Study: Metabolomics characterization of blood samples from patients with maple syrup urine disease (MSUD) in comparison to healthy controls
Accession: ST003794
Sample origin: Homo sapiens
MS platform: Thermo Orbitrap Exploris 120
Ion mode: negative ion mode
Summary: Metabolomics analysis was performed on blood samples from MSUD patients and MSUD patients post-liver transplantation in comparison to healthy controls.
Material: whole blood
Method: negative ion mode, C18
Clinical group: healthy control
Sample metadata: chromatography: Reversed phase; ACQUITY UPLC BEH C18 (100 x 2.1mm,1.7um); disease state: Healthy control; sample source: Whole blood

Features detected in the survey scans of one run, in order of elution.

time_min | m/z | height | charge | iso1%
0.44 | 393.007 | 2.1e5 | - | -
0.44 | 374.997 | 2.0e5 | - | -
0.44 | 640.092 | 2.0e5 | 1 | 45
0.44 | 241.012 | 1.7e5 | - | -
0.44 | 247.057 | 1.5e5 | - | -
0.44 | 172.955 | 1.2e5 | - | -
0.44 | 320.959 | 1.1e5 | - | -
0.44 | 183.996 | 1.1e5 | - | -
0.44 | 696.011 | 1.0e5 | - | -
0.44 | 144.960 | 1.0e5 | - | -
0.44 | 426.998 | 1.0e5 | - | -
0.44 | 170.939 | 7.7e4 | - | -
0.44 | 389.953 | 6.4e4 | - | -
0.44 | 138.971 | 6.2e4 | - | -
0.45 | 112.937 | 5.7e5 | - | -
0.45 | 71.014 | 5.3e5 | - | -
0.45 | 369.894 | 5.0e5 | 1 | 14
0.45 | 445.968 | 3.7e5 | - | -
0.45 | 295.894 | 3.2e5 | - | -
0.45 | 579.027 | 2.7e5 | - | -
0.45 | 261.073 | 1.8e5 | - | -
0.45 | 482.961 | 1.7e5 | - | -
0.45 | 639.094 | 8.8e4 | - | -
0.45 | 244.939 | 5.9e4 | - | -
0.45 | 551.113 | 5.4e4 | - | -
0.45 | 405.948 | 7.5e5 | 1 | 13
0.45 | 479.949 | 3.8e5 | - | -
0.45 | 98.956 | 2.7e5 | - | -
0.45 | 349.022 | 2.3e5 | - | -
0.45 | 287.922 | 2.3e5 | - | -
0.45 | 210.029 | 2.0e5 | - | -
0.45 | 444.971 | 1.8e5 | - | -
0.45 | 275.022 | 1.7e5 | - | -
0.45 | 452.961 | 1.1e5 | - | -
0.45 | 171.910 | 8.6e4 | - | -
0.45 | 98.964 | 7.7e4 | - | -
0.45 | 599.018 | 7.0e4 | - | -
0.45 | 97.959 | 6.1e4 | - | -
0.45 | 361.922 | 5.8e4 | - | -
0.45 | 68.002 | 5.6e4 | - | -
0.46 | 517.999 | 3.6e5 | - | -
0.46 | 423.022 | 2.7e5 | - | -
0.46 | 385.871 | 2.6e5 | - | -
0.46 | 318.512 | 1.8e5 | - | -
0.46 | 517.001 | 1.7e5 | - | -
0.46 | 311.871 | 1.5e5 | - | -
0.46 | 121.016 | 1.3e5 | - | -
0.46 | 578.020 | 8.5e4 | - | -
0.46 | 152.986 | 7.5e4 | - | -
0.46 | 526.998 | 6.2e4 | - | -
0.46 | 509.990 | 5.9e4 | - | -
0.46 | 579.172 | 5.5e4 | - | -
0.46 | 415.005 | 5.2e4 | - | -
0.46 | 236.023 | 4.8e4 | - | -
0.46 | 356.999 | 5.4e5 | - | -
0.46 | 154.869 | 5.0e5 | - | -
0.46 | 444.980 | 4.5e5 | - | -
0.46 | 157.863 | 4.3e5 | - | -
0.46 | 326.989 | 4.3e5 | - | -
0.46 | 356.991 | 4.1e5 | - | -
0.46 | 345.963 | 2.9e5 | - | -
0.46 | 436.966 | 2.7e5 | - | -
0.46 | 319.044 | 2.6e5 | - | -
0.46 | 427.007 | 2.6e5 | - | -
0.46 | 343.948 | 2.2e5 | - | -
0.46 | 494.971 | 2.1e5 | - | -
0.46 | 289.033 | 2.1e5 | - | -
0.46 | 284.978 | 1.9e5 | - | -
0.46 | 402.995 | 1.3e5 | - | -
0.46 | 638.031 | 1.1e5 | - | -
0.46 | 359.005 | 9.6e4 | - | -
0.46 | 419.964 | 7.0e4 | - | -
0.47 | 363.033 | 5.4e5 | - | -
0.47 | 173.009 | 5.0e5 | - | -
0.47 | 389.060 | 4.7e5 | - | -
0.47 | 429.021 | 3.5e5 | - | -
0.47 | 138.890 | 3.2e5 | - | -
0.47 | 437.034 | 2.8e5 | - | -
0.47 | 140.012 | 2.8e5 | - | -
0.47 | 521.103 | 2.0e5 | - | -
0.47 | 317.028 | 1.9e5 | - | -
0.47 | 96.020 | 7.9e4 | - | -
0.47 | 161.046 | 7.4e5 | - | -
0.47 | 174.041 | 6.5e5 | - | -
0.47 | 177.040 | 6.5e5 | - | -
0.47 | 99.926 | 6.2e5 | - | -
0.47 | 193.035 | 6.2e5 | - | -
0.47 | 343.995 | 6.2e5 | - | -
0.47 | 101.024 | 5.5e5 | - | -
0.47 | 75.009 | 5.3e5 | - | -
0.47 | 261.029 | 4.9e5 | - | -
0.47 | 149.009 | 4.8e5 | - | -
0.47 | 203.067 | 4.7e5 | - | -
0.47 | 352.997 | 4.5e5 | - | -
0.47 | 197.895 | 4.0e5 | - | -
0.47 | 102.056 | 3.7e5 | - | -
0.47 | 247.094 | 3.4e5 | - | -
0.47 | 217.083 | 3.4e5 | - | -
0.47 | 233.078 | 3.1e5 | - | -
0.47 | 360.971 | 3.0e5 | - | -
0.47 | 209.030 | 2.9e5 | - | -
0.47 | 98.974 | 2.7e5 | - | -
0.47 | 213.017 | 2.6e5 | - | -
0.47 | 147.959 | 2.3e5 | - | -
0.47 | 189.052 | 2.0e5 | - | -
0.47 | 72.993 | 1.8e5 | - | -
0.47 | 85.029 | 1.7e5 | - | -
0.47 | 159.030 | 1.7e5 | - | -
0.47 | 260.089 | 1.5e5 | - | -
0.47 | 163.025 | 1.1e5 | - | -
0.47 | 116.007 | 1.1e5 | - | -
0.47 | 168.043 | 8.8e4 | - | -
0.47 | 158.939 | 6.4e5 | - | -
0.47 | 302.908 | 6.4e5 | - | -
0.47 | 369.983 | 5.1e5 | - | -
0.47 | 286.934 | 4.3e5 | - | -
0.47 | 354.994 | 3.8e5 | - | -
0.47 | 384.959 | 3.8e5 | - | -
0.47 | 131.035 | 3.0e5 | - | -
0.47 | 215.067 | 2.8e5 | - | -
0.47 | 164.838 | 2.4e5 | - | -
0.48 | 112.897 | 7.4e5 | - | -
0.48 | 226.816 | 7.0e5 | - | -
0.48 | 150.887 | 5.1e5 | - | -
0.48 | 348.838 | 5.8e5 | - | -
0.48 | 442.917 | 5.7e5 | - | -
0.48 | 272.908 | 5.7e5 | - | -
0.48 | 266.835 | 5.6e5 | - | -
0.48 | 498.877 | 5.5e5 | - | -
0.48 | 264.838 | 5.5e5 | - | -
0.48 | 177.968 | 1.7e5 | - | -
0.49 | 372.843 | 7.7e5 | - | -
0.49 | 74.025 | 7.1e5 | - | -
0.49 | 214.949 | 6.7e5 | - | -
0.49 | 364.812 | 6.7e5 | - | -
0.49 | 131.046 | 6.5e5 | - | -
0.49 | 290.879 | 6.3e5 | - | -
0.49 | 306.853 | 6.2e5 | - | -
0.49 | 402.833 | 6.1e5 | - | -
0.49 | 372.882 | 5.8e5 | - | -
0.49 | 408.967 | 5.6e5 | - | -
0.49 | 282.937 | 5.4e5 | - | -
0.49 | 404.830 | 5.2e5 | - | -
0.49 | 486.833 | 5.0e5 | - | -
0.49 | 468.862 | 4.9e5 | - | -
0.49 | 298.950 | 4.9e5 | - | -
0.49 | 274.866 | 4.7e5 | - | -
0.49 | 470.859 | 4.4e5 | - | -
0.49 | 374.841 | 4.4e5 | - | -
0.49 | 426.939 | 4.3e5 | - | -
0.49 | 290.840 | 4.3e5 | - | -
0.49 | 470.820 | 4.3e5 | - | -
0.49 | 454.847 | 4.2e5 | - | -
0.49 | 280.979 | 3.9e5 | - | -
0.49 | 274.905 | 3.9e5 | - | -
0.49 | 566.839 | 3.8e5 | - | -
0.49 | 368.985 | 3.7e5 | - | -
0.49 | 198.976 | 3.7e5 | - | -
0.49 | 300.908 | 3.5e5 | - | -
0.49 | 181.966 | 3.1e5 | - | -
0.49 | 364.940 | 3.0e5 | - | -
0.49 | 410.964 | 2.8e5 | - | -
0.49 | 197.940 | 2.7e5 | - | -
0.49 | 620.897 | 2.4e5 | - | -
0.49 | 390.815 | 2.0e5 | - | -
0.49 | 565.048 | 1.5e5 | - | -
0.49 | 486.962 | 7.8e5 | - | -
0.49 | 614.928 | 7.5e5 | - | -
0.49 | 330.898 | 7.5e5 | - | -
0.49 | 494.865 | 7.5e5 | - | -
0.49 | 412.862 | 7.0e5 | - | -
0.49 | 590.884 | 6.9e5 | - | -
0.49 | 396.927 | 6.6e5 | - | -
0.49 | 418.996 | 6.5e5 | - | -
0.49 | 510.878 | 6.3e5 | - | -
0.49 | 156.028 | 5.9e5 | - | -
0.49 | 478.891 | 5.8e5 | - | -
0.49 | 484.836 | 5.7e5 | - | -
0.49 | 494.904 | 5.6e5 | - | -
0.49 | 378.956 | 5.4e5 | - | -
0.49 | 524.855 | 5.3e5 | - | -
0.49 | 428.875 | 5.3e5 | - | -
0.49 | 398.885 | 5.2e5 | - | -
0.49 | 496.863 | 4.8e5 | - | -
0.49 | 606.858 | 4.7e5 | - | -
0.49 | 292.966 | 4.7e5 | - | -
0.49 | 592.842 | 4.7e5 | - | -
0.49 | 576.868 | 4.5e5 | - | -
0.49 | 422.930 | 4.4e5 | - | -
0.49 | 630.902 | 4.3e5 | - | -
0.49 | 390.943 | 4.2e5 | - | -
0.49 | 316.882 | 3.9e5 | - | -
0.49 | 522.919 | 3.9e5 | - | -
0.49 | 582.813 | 3.9e5 | - | -
0.49 | 534.923 | 3.9e5 | - | -
0.49 | 230.923 | 3.7e5 | - | -
0.49 | 478.983 | 3.5e5 | - | -
0.49 | 526.852 | 3.3e5 | - | -
0.49 | 592.881 | 3.3e5 | - | -
0.49 | 340.927 | 3.2e5 | - | -
